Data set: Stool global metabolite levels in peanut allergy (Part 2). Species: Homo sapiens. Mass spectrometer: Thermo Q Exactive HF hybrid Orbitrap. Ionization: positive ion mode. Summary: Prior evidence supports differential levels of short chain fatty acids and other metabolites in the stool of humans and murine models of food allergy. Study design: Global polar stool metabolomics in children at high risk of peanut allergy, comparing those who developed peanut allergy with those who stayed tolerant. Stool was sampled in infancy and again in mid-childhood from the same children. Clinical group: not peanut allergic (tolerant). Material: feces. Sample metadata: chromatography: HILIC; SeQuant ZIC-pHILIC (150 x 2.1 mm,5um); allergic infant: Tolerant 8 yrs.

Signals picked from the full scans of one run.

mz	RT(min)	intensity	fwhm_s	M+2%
132.1022	5.31	2.2e5	22	-
150.0779	5.31	2.0e5	17	-
203.0918	5.31	2.0e5	39	-
213.1492	5.31	1.9e5	9	-
285.1435	5.31	1.9e5	88	-
300.1426	5.31	1.6e5	32	-
281.1121	5.31	1.3e5	23	-
306.1464	5.31	1.3e5	23	-
299.1690	5.34	8.8e5	31	-
226.1189	5.34	6.6e5	16	-
206.0927	5.34	6.1e5	26	-
297.1533	5.34	5.5e5	46	-
212.0921	5.34	4.2e5	25	-
258.1091	5.34	3.9e5	21	-
230.1586	5.34	3.6e5	10	-
225.0876	5.34	3.6e5	20	-
263.1036	5.34	3.2e5	44	-
191.0918	5.34	2.6e5	15	-
234.1340	5.34	2.5e5	38	-
232.1187	5.34	2.4e5	11	-
97.0291	5.34	2.3e5	13	-
208.0610	5.34	2.2e5	7	-
539.2295	5.34	2.1e5	29	-
203.1837	5.34	2.0e5	18	-
118.0867	5.34	2.0e5	18	-
258.1325	5.34	1.9e5	58	-
192.1233	5.34	1.9e5	25	-
98.0607	5.34	1.7e5	45	-
299.1606	5.34	1.7e5	29	-
316.1956	5.34	1.6e5	23	-
195.0766	5.34	1.5e5	22	-
225.1237	5.36	7.6e5	6	-
197.1288	5.36	6.3e5	33	-
162.0586	5.36	6.2e5	6	-
258.1074	5.36	4.9e5	14	-
206.0847	5.36	4.2e5	22	-
144.9825	5.36	3.7e5	32	-
321.1534	5.36	3.6e5	28	-
166.0866	5.36	3.6e5	54	-
252.1076	5.36	3.0e5	18	-
